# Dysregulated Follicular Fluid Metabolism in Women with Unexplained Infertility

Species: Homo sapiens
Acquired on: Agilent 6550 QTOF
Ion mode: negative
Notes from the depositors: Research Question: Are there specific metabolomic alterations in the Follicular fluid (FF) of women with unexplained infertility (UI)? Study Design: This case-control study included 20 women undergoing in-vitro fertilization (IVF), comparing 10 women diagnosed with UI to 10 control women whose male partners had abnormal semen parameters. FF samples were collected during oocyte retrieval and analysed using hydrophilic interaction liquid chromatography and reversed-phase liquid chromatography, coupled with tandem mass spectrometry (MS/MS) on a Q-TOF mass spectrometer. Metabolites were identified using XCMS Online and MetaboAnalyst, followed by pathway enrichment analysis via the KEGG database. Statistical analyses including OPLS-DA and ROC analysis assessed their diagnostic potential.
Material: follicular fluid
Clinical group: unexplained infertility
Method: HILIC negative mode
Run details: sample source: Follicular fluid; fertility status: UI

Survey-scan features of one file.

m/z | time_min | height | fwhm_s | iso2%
255.2322 | 2.27 | 6.8e2 | 147 | -
120.9372 | 2.27 | 6.1e2 | 127 | -
170.9430 | 2.27 | 6.0e2 | 25 | -
150.8615 | 2.27 | 5.9e2 | 39 | -
243.9172 | 2.27 | 5.5e2 | 15 | -
113.0240 | 2.27 | 4.7e2 | 16 | -
276.8318 | 2.27 | 4.0e2 | 19 | -
146.9375 | 2.27 | 3.8e2 | 18 | -
138.9187 | 2.29 | 1.1e3 | 75 | -
143.8867 | 2.29 | 1.1e3 | 63 | -
209.8329 | 2.29 | 1.0e3 | 108 | -
220.9865 | 2.29 | 3.8e2 | 21 | -
299.9520 | 2.29 | 3.1e2 | 17 | -
171.0190 | 2.31 | 5.4e2 | 11 | -
413.6489 | 2.31 | 3.1e2 | 12 | -
148.9489 | 2.32 | 9.3e2 | 86 | -
210.8385 | 2.32 | 6.9e2 | 9 | -
104.9558 | 2.32 | 5.4e2 | 29 | -
168.9482 | 2.36 | 9.1e2 | 86 | -
373.9019 | 2.36 | 3.7e2 | 27 | -
261.0013 | 2.36 | 3.3e2 | 12 | -
112.9220 | 2.36 | 2.8e2 | 12 | -
676.0916 | 2.41 | 5.7e2 | 15 | -
239.9027 | 2.41 | 5.0e2 | 17 | -
222.8850 | 2.41 | 3.8e2 | 12 | -
156.9242 | 2.42 | 9.0e2 | 90 | -
126.8800 | 2.42 | 4.9e2 | 28 | -
249.0372 | 2.42 | 4.8e2 | 45 | -
272.7984 | 2.42 | 4.2e2 | 31 | -
278.8299 | 2.42 | 3.7e2 | 22 | -
397.0809 | 2.42 | 3.7e2 | 5 | -
440.0656 | 2.44 | 1.1e3 | 12 | -
462.0485 | 2.44 | 9.6e2 | 10 | -
674.0891 | 2.44 | 7.2e2 | 13 | -
580.1581 | 2.44 | 6.1e2 | 9 | -
404.0868 | 2.44 | 5.4e2 | 10 | -
626.1631 | 2.44 | 4.2e2 | 8 | -
371.9085 | 2.44 | 3.8e2 | 14 | -
442.0663 | 2.44 | 3.7e2 | 10 | -
258.8487 | 2.44 | 2.9e2 | 10 | -
398.0721 | 2.46 | 8.1e2 | 12 | -
196.9444 | 2.46 | 6.0e2 | 20 | -
170.9452 | 2.46 | 5.7e2 | 69 | -
418.0602 | 2.46 | 4.0e2 | 7 | -
299.8288 | 2.46 | 3.2e2 | 12 | -
156.9548 | 2.47 | 4.4e2 | 13 | -
261.8103 | 2.47 | 4.4e2 | 15 | -
163.0030 | 2.47 | 3.6e2 | 11 | -
497.1097 | 2.47 | 3.1e2 | 20 | -
458.1355 | 2.47 | 3.0e2 | 9 | -
228.9598 | 2.49 | 7.2e2 | 44 | -
127.0032 | 2.49 | 5.1e2 | 9 | -
267.8455 | 2.49 | 4.5e2 | 15 | -
165.8378 | 2.49 | 4.1e2 | 6 | -
230.8463 | 2.49 | 2.8e2 | 7 | -
260.1386 | 2.51 | 6.9e2 | 8 | -
145.0589 | 2.51 | 6.2e2 | 65 | -
209.0293 | 2.51 | 5.4e2 | 56 | -
261.8481 | 2.51 | 5.0e2 | 48 | -
873.3399 | 2.51 | 4.4e2 | 8 | -
270.7986 | 2.52 | 9.9e2 | 41 | -
181.8370 | 2.52 | 8.7e2 | 42 | -
322.0434 | 2.52 | 6.7e2 | 11 | -
182.9540 | 2.52 | 6.2e2 | 74 | -
110.9047 | 2.52 | 4.6e2 | 10 | -
228.9908 | 2.52 | 4.0e2 | 11 | -
260.7878 | 2.56 | 5.3e2 | 35 | -
123.0081 | 2.56 | 4.2e2 | 12 | -
248.9713 | 2.56 | 3.8e2 | 9 | -
246.9263 | 2.56 | 3.7e2 | 25 | -
152.9771 | 2.58 | 6.0e2 | 8 | -
184.9498 | 2.58 | 5.9e2 | 28 | -
176.0463 | 2.58 | 5.5e2 | 9 | -
203.8365 | 2.58 | 3.8e2 | 16 | -
246.0962 | 2.58 | 3.0e2 | 7 | -
358.1751 | 2.59 | 1.1e3 | 19 | -
158.9745 | 2.59 | 9.2e2 | 7 | -
552.0718 | 2.59 | 6.0e2 | 18 | -
165.8404 | 2.59 | 5.8e2 | 44 | -
158.0271 | 2.59 | 5.4e2 | 10 | -
247.0357 | 2.59 | 5.2e2 | 14 | -
176.0399 | 2.59 | 4.3e2 | 17 | -
203.8433 | 2.59 | 2.7e2 | 11 | -
554.0707 | 2.61 | 4.6e2 | 23 | -
282.9827 | 2.61 | 3.9e2 | 9 | -
222.8876 | 2.61 | 3.5e2 | 24 | -
596.9958 | 2.61 | 2.7e2 | 10 | -
215.0314 | 2.63 | 7.6e2 | 35 | -
150.8635 | 2.63 | 4.9e2 | 5 | -
217.0290 | 2.63 | 3.6e2 | 8 | -
525.1668 | 2.63 | 3.4e2 | 8 | -
496.1096 | 2.64 | 9.7e2 | 22 | -
158.8912 | 2.64 | 5.9e2 | 70 | -
283.2642 | 2.64 | 5.8e2 | 11 | -
256.9559 | 2.64 | 5.8e2 | 18 | -
238.0947 | 2.64 | 4.7e2 | 12 | -
141.0654 | 2.64 | 4.0e2 | 7 | -
202.8022 | 2.66 | 6.9e2 | 49 | -
279.8563 | 2.66 | 6.4e2 | 62 | -
114.9895 | 2.66 | 5.0e2 | 13 | -
257.0687 | 2.66 | 3.4e2 | 22 | -
206.9703 | 2.66 | 3.1e2 | 8 | -
110.9083 | 2.68 | 6.8e2 | 12 | -
472.1321 | 2.68 | 6.5e2 | 22 | -
438.1568 | 2.68 | 5.7e2 | 19 | -
243.0145 | 2.68 | 5.0e2 | 8 | -
214.8538 | 2.68 | 3.9e2 | 8 | -
207.9306 | 2.69 | 8.9e2 | 43 | -
210.9489 | 2.69 | 6.8e2 | 48 | -
264.7806 | 2.69 | 5.5e2 | 75 | -
165.9023 | 2.69 | 4.8e2 | 50 | -
176.8261 | 2.69 | 3.1e2 | 5 | -
180.9731 | 2.71 | 8.4e2 | 93 | -
130.9652 | 2.71 | 7.3e2 | 16 | -
135.9011 | 2.71 | 6.8e2 | 96 | -
121.0275 | 2.71 | 5.6e2 | 10 | -
172.9968 | 2.71 | 4.8e2 | 15 | -
611.1436 | 2.71 | 4.0e2 | 12 | -
173.8294 | 2.71 | 3.7e2 | 29 | -
155.8673 | 2.71 | 3.2e2 | 13 | -
256.8223 | 2.75 | 6.9e2 | 86 | -
150.8612 | 2.75 | 6.4e2 | 24 | -
171.0214 | 2.75 | 4.3e2 | 11 | -
296.9971 | 2.75 | 3.4e2 | 15 | -
469.0438 | 2.76 | 7.5e2 | 12 | -
297.0466 | 2.78 | 4.9e2 | 11 | -
228.9892 | 2.78 | 3.6e2 | 13 | -
183.9130 | 2.80 | 7.0e2 | 70 | -
228.8526 | 2.80 | 4.7e2 | 23 | -
239.9015 | 2.80 | 4.6e2 | 11 | -
281.8539 | 2.80 | 3.4e2 | 14 | -
140.9169 | 2.81 | 8.3e2 | 91 | -
267.8474 | 2.81 | 5.6e2 | 54 | -
136.9160 | 2.81 | 4.7e2 | 7 | -
152.9769 | 2.83 | 6.7e2 | 11 | -
176.9967 | 2.83 | 4.2e2 | 15 | -
134.8932 | 2.85 | 4.2e2 | 34 | -
256.9878 | 2.85 | 3.8e2 | 10 | -
449.0592 | 2.85 | 2.8e2 | 9 | -
413.6491 | 2.86 | 8.5e2 | 17 | -
132.8853 | 2.86 | 7.4e2 | 13 | -
104.9550 | 2.86 | 4.3e2 | 21 | -
176.0086 | 2.86 | 3.8e2 | 17 | -
238.0944 | 2.86 | 3.6e2 | 17 | -
143.8664 | 2.88 | 8.8e2 | 24 | -
262.7843 | 2.88 | 8.3e2 | 16 | -
121.0298 | 2.88 | 7.7e2 | 7 | -
181.8971 | 2.90 | 9.1e2 | 77 | -
247.0414 | 2.91 | 9.2e2 | 30 | -
218.9870 | 2.91 | 4.4e2 | 28 | -
110.9085 | 2.91 | 4.1e2 | 16 | -
318.9847 | 2.91 | 3.6e2 | 9 | -
466.1078 | 2.91 | 3.3e2 | 7 | -
215.8676 | 2.95 | 8.8e2 | 79 | -
184.9495 | 2.95 | 6.8e2 | 35 | -
188.0558 | 2.95 | 4.9e2 | 8 | -
200.9184 | 2.95 | 4.8e2 | 20 | -
230.8480 | 2.95 | 4.0e2 | 16 | -
140.9149 | 2.96 | 6.8e2 | 10 | -
415.6466 | 2.96 | 6.0e2 | 30 | -
150.9836 | 2.96 | 5.8e2 | 17 | -
131.0734 | 2.96 | 4.9e2 | 14 | -
185.8781 | 2.98 | 7.0e2 | 15 | -
366.0582 | 2.98 | 6.4e2 | 5 | -
206.9745 | 2.98 | 4.8e2 | 12 | -
203.0817 | 2.98 | 3.3e2 | 7 | -
411.6522 | 3.00 | 6.1e2 | 38 | -
315.8330 | 3.00 | 5.9e2 | 74 | -
295.0513 | 3.00 | 5.2e2 | 17 | -
112.9048 | 3.00 | 3.8e2 | 16 | -
180.9879 | 3.00 | 3.5e2 | 7 | -
179.0543 | 3.01 | 1.0e3 | 8 | -
308.0971 | 3.01 | 9.8e2 | 9 | -
170.9880 | 3.01 | 5.1e2 | 15 | -
295.0479 | 3.01 | 4.8e2 | 8 | -
217.0291 | 3.01 | 4.6e2 | 9 | -
317.8301 | 3.01 | 4.5e2 | 47 | -
121.0268 | 3.01 | 4.0e2 | 10 | -
256.9539 | 3.03 | 6.3e2 | 21 | -
176.0436 | 3.03 | 4.4e2 | 41 | -
127.0022 | 3.03 | 3.3e2 | 19 | -
130.9656 | 3.07 | 8.8e2 | 16 | -
230.9570 | 3.07 | 5.1e2 | 24 | -
651.0969 | 3.07 | 4.4e2 | 33 | -
232.9135 | 3.07 | 3.4e2 | 8 | -
242.9435 | 3.07 | 3.3e2 | 12 | -
229.8731 | 3.08 | 6.9e2 | 40 | -
221.9267 | 3.08 | 6.8e2 | 14 | -
165.8425 | 3.08 | 6.5e2 | 29 | -
279.8523 | 3.08 | 4.2e2 | 19 | -
159.8766 | 3.08 | 3.6e2 | 17 | -
271.9255 | 3.10 | 9.5e2 | 8 | -
309.0258 | 3.10 | 8.0e2 | 8 | -
329.8847 | 3.10 | 5.2e2 | 11 | -
323.8651 | 3.10 | 5.0e2 | 10 | -
327.8837 | 3.10 | 4.0e2 | 8 | -
317.0969 | 3.10 | 3.8e2 | 39 | -
346.9919 | 3.10 | 3.5e2 | 9 | -
324.9958 | 3.12 | 1.1e3 | 11 | -
215.9814 | 3.12 | 1.0e3 | 18 | -
114.0196 | 3.12 | 9.1e2 | 14 | -
263.9124 | 3.12 | 8.0e2 | 13 | -
185.8748 | 3.12 | 5.6e2 | 44 | -
483.0603 | 3.12 | 5.3e2 | 8 | -
222.8425 | 3.12 | 4.9e2 | 20 | -
231.8715 | 3.12 | 4.0e2 | 17 | -
163.0016 | 3.15 | 5.0e2 | 46 | -
158.8913 | 3.15 | 4.9e2 | 32 | -
382.9547 | 3.15 | 4.1e2 | 6 | -
163.9422 | 3.15 | 3.5e2 | 15 | -
310.1009 | 3.17 | 5.7e2 | 11 | -
138.8613 | 3.21 | 3.2e2 | 15 | -
534.0687 | 3.24 | 4.8e2 | 9 | -
554.1242 | 3.24 | 4.1e2 | 14 | -
373.9019 | 3.24 | 3.9e2 | 22 | -
531.0122 | 3.28 | 6.6e2 | 15 | -
478.9986 | 3.28 | 4.7e2 | 13 | -
122.0245 | 3.28 | 4.5e2 | 17 | -
578.9424 | 3.30 | 5.8e2 | 9 | -
505.0142 | 3.30 | 5.7e2 | 7 | -
254.0791 | 3.30 | 5.3e2 | 16 | -
589.0055 | 3.30 | 4.0e2 | 8 | -
265.8490 | 3.31 | 1.0e3 | 97 | -
263.8519 | 3.31 | 9.5e2 | 23 | -
165.0388 | 3.31 | 9.5e2 | 14 | -
485.0172 | 3.31 | 8.8e2 | 14 | -
480.0723 | 3.31 | 8.2e2 | 11 | -
217.8495 | 3.31 | 7.3e2 | 25 | -
873.1484 | 3.31 | 7.0e2 | 7 | -
584.9615 | 3.31 | 6.4e2 | 9 | -
185.8782 | 3.31 | 5.2e2 | 53 | -
513.9682 | 3.35 | 7.9e2 | 9 | -
522.9770 | 3.35 | 6.1e2 | 14 | -
429.0734 | 3.35 | 5.2e2 | 9 | -
328.0572 | 3.35 | 4.5e2 | 9 | -
172.9995 | 3.35 | 4.0e2 | 20 | -
134.9882 | 3.35 | 3.6e2 | 19 | -
477.9930 | 3.35 | 3.6e2 | 9 | -
611.1390 | 3.35 | 3.3e2 | 11 | -
103.0390 | 3.36 | 7.4e2 | 14 | -
371.9069 | 3.36 | 3.1e2 | 25 | -
239.0639 | 3.40 | 1.1e3 | 12 | -
609.1125 | 3.40 | 1.1e3 | 13 | -
161.9259 | 3.40 | 3.7e2 | 15 | -
102.9518 | 3.43 | 6.2e2 | 16 | -
254.9870 | 3.43 | 3.2e2 | 12 | -
152.9794 | 3.45 | 4.4e2 | 16 | -
222.8437 | 3.46 | 6.1e2 | 38 | -
114.9880 | 3.46 | 5.8e2 | 25 | -
199.0714 | 3.46 | 3.7e2 | 9 | -
149.0450 | 3.48 | 6.0e2 | 10 | -
253.8255 | 3.48 | 4.5e2 | 21 | -
239.9024 | 3.50 | 4.7e2 | 36 | -
245.1134 | 3.51 | 8.5e2 | 14 | -
128.8890 | 3.51 | 6.9e2 | 9 | -
150.9470 | 3.51 | 4.4e2 | 18 | -
158.9779 | 3.60 | 1.1e3 | 88 | -
169.8337 | 3.60 | 5.9e2 | 29 | -
161.9481 | 3.60 | 4.1e2 | 13 | -
218.9864 | 3.60 | 3.9e2 | 11 | -
457.0526 | 3.62 | 5.0e2 | 15 | -
264.9908 | 3.62 | 4.3e2 | 39 | -
468.1417 | 3.65 | 8.5e2 | 11 | -
345.1408 | 3.65 | 8.0e2 | 12 | -
119.9146 | 3.65 | 3.8e2 | 6 | -
146.9610 | 3.69 | 4.9e2 | 31 | -
263.8534 | 3.70 | 6.4e2 | 10 | -
303.1302 | 3.74 | 1.1e3 | 15 | -
180.9758 | 3.74 | 9.0e2 | 23 | -
179.0559 | 3.74 | 6.4e2 | 12 | -
203.0662 | 3.74 | 6.0e2 | 7 | -
225.0494 | 3.74 | 5.7e2 | 15 | -
239.9030 | 3.74 | 4.2e2 | 27 | -
235.9256 | 3.74 | 3.1e2 | 15 | -
170.9883 | 3.75 | 5.5e2 | 16 | -
146.9381 | 3.75 | 4.6e2 | 28 | -
123.0079 | 3.75 | 3.6e2 | 14 | -
280.9883 | 3.75 | 3.2e2 | 11 | -
255.2322 | 3.77 | 6.1e2 | 24 | -
165.8392 | 3.77 | 5.6e2 | 64 | -
220.9843 | 3.77 | 4.2e2 | 29 | -
167.8344 | 3.77 | 3.2e2 | 8 | -
132.0301 | 3.79 | 8.4e2 | 13 | -
202.8020 | 3.79 | 6.6e2 | 64 | -
215.8685 | 3.79 | 3.6e2 | 12 | -
185.0555 | 3.81 | 6.8e2 | 22 | -
247.0426 | 3.81 | 6.0e2 | 20 | -
168.9471 | 3.81 | 6.0e2 | 27 | -
158.8925 | 3.81 | 4.6e2 | 14 | -
415.6470 | 3.82 | 3.2e2 | 16 | -
138.9197 | 3.84 | 5.3e2 | 10 | -
152.9800 | 3.84 | 5.1e2 | 12 | -
259.1294 | 3.84 | 4.2e2 | 8 | -
151.9212 | 3.84 | 3.4e2 | 15 | -
247.0937 | 3.87 | 7.8e2 | 16 | -
263.8477 | 3.87 | 5.6e2 | 18 | -
181.8367 | 3.87 | 5.0e2 | 16 | -
258.8198 | 3.87 | 4.5e2 | 14 | -
248.9734 | 3.89 | 6.9e2 | 94 | -
127.0023 | 3.89 | 3.9e2 | 10 | -
145.9299 | 3.94 | 8.5e2 | 73 | -
179.8388 | 3.94 | 7.4e2 | 19 | -
207.9295 | 3.96 | 6.5e2 | 16 | -
114.9883 | 3.96 | 6.1e2 | 13 | -
256.9564 | 3.96 | 3.9e2 | 8 | -
149.0454 | 3.97 | 5.6e2 | 10 | -
296.9976 | 3.97 | 4.0e2 | 11 | -
128.8941 | 3.97 | 2.6e2 | 12 | -
130.9648 | 3.99 | 1.1e3 | 54 | -
167.8368 | 3.99 | 4.7e2 | 15 | -
183.9112 | 4.01 | 4.7e2 | 5 | -
304.0321 | 4.02 | 8.8e2 | 10 | -
163.8394 | 4.02 | 8.7e2 | 15 | -
265.8494 | 4.02 | 6.3e2 | 7 | -
174.8277 | 4.02 | 6.0e2 | 17 | -
217.8503 | 4.02 | 6.0e2 | 9 | -
162.0168 | 4.02 | 4.5e2 | 10 | -
237.0909 | 4.04 | 8.7e2 | 42 | -
170.9867 | 4.06 | 4.1e2 | 20 | -
176.9978 | 4.11 | 8.2e2 | 33 | -
210.9488 | 4.11 | 8.1e2 | 23 | -
264.9921 | 4.11 | 5.2e2 | 35 | -
259.1285 | 4.15 | 9.8e2 | 20 | -
236.9995 | 4.15 | 8.1e2 | 20 | -
354.0450 | 4.15 | 7.8e2 | 12 | -
230.1143 | 4.15 | 6.7e2 | 15 | -
120.8993 | 4.15 | 4.8e2 | 14 | -
348.0290 | 4.15 | 3.6e2 | 9 | -
354.9927 | 4.15 | 2.5e2 | 18 | -
238.0825 | 4.17 | 8.1e2 | 11 | -
115.0377 | 4.17 | 6.4e2 | 15 | -
192.9887 | 4.17 | 6.3e2 | 15 | -
207.0120 | 4.17 | 5.7e2 | 9 | -
152.9933 | 4.17 | 5.5e2 | 16 | -
402.0833 | 4.17 | 5.0e2 | 7 | -
127.0044 | 4.17 | 4.9e2 | 12 | -
322.9971 | 4.17 | 4.6e2 | 13 | -
144.9581 | 4.17 | 3.8e2 | 8 | -
324.9969 | 4.17 | 3.5e2 | 16 | -
182.9488 | 4.17 | 3.4e2 | 8 | -
182.9869 | 4.17 | 3.4e2 | 12 | -
240.9691 | 4.19 | 8.8e2 | 8 | -
187.9770 | 4.19 | 7.4e2 | 15 | -
116.9957 | 4.19 | 7.2e2 | 18 | -
208.9845 | 4.19 | 6.8e2 | 23 | -
364.9941 | 4.19 | 6.0e2 | 12 | -
297.0874 | 4.20 | 7.7e2 | 19 | -
186.9151 | 4.20 | 6.9e2 | 22 | -
162.9478 | 4.20 | 6.7e2 | 28 | -
188.9112 | 4.20 | 6.6e2 | 17 | -
180.9176 | 4.20 | 5.5e2 | 14 | -
341.0022 | 4.20 | 4.2e2 | 14 | -
292.0571 | 4.20 | 4.1e2 | 7 | -
371.0087 | 4.20 | 3.6e2 | 9 | -
135.0292 | 4.20 | 3.4e2 | 6 | -
210.9515 | 4.22 | 6.5e2 | 17 | -
375.0125 | 4.22 | 6.0e2 | 13 | -
212.1037 | 4.22 | 5.6e2 | 14 | -
280.9886 | 4.22 | 4.1e2 | 15 | -
253.9822 | 4.22 | 3.9e2 | 13 | -
427.0803 | 4.22 | 3.5e2 | 11 | -
234.9786 | 4.22 | 3.4e2 | 14 | -
127.0512 | 4.22 | 3.2e2 | 7 | -
419.0488 | 4.24 | 1.1e3 | 12 | -
243.9678 | 4.24 | 7.6e2 | 20 | -
190.9114 | 4.24 | 4.4e2 | 10 | -
214.9908 | 4.24 | 4.1e2 | 5 | -
104.9230 | 4.24 | 3.3e2 | 6 | -
330.9933 | 4.25 | 4.5e2 | 9 | -
318.9815 | 4.25 | 3.8e2 | 14 | -
436.1567 | 4.27 | 1.0e3 | 17 | -
114.0237 | 4.27 | 8.6e2 | 18 | -
223.0081 | 4.27 | 7.4e2 | 19 | -
247.0327 | 4.27 | 7.4e2 | 16 | -
119.9141 | 4.27 | 7.0e2 | 23 | -
411.6532 | 4.27 | 6.1e2 | 26 | -
118.0267 | 4.27 | 5.6e2 | 7 | -
415.6482 | 4.27 | 3.9e2 | 18 | -
260.9965 | 4.27 | 3.6e2 | 20 | -
413.6491 | 4.31 | 7.4e2 | 30 | -
144.0460 | 4.31 | 4.0e2 | 8 | -
249.8662 | 4.31 | 3.4e2 | 18 | -
172.9762 | 4.35 | 8.3e2 | 31 | -
266.9893 | 4.35 | 6.0e2 | 18 | -
184.9466 | 4.35 | 3.3e2 | 14 | -
170.9880 | 4.36 | 5.8e2 | 28 | -
354.9977 | 4.36 | 3.5e2 | 17 | -
202.8010 | 4.38 | 5.8e2 | 45 | -
188.9498 | 4.38 | 3.6e2 | 25 | -
207.0129 | 4.40 | 4.6e2 | 19 | -
255.2298 | 4.40 | 4.1e2 | 10 | -
331.0726 | 4.41 | 6.5e2 | 14 | -
280.9848 | 4.41 | 5.4e2 | 13 | -
264.9885 | 4.41 | 4.5e2 | 19 | -
127.0416 | 4.41 | 3.9e2 | 15 | -
171.0404 | 4.43 | 1.1e3 | 16 | -
163.0019 | 4.43 | 6.5e2 | 17 | -
189.0005 | 4.43 | 4.9e2 | 14 | -
300.9940 | 4.43 | 3.8e2 | 7 | -
192.9871 | 4.45 | 5.7e2 | 10 | -
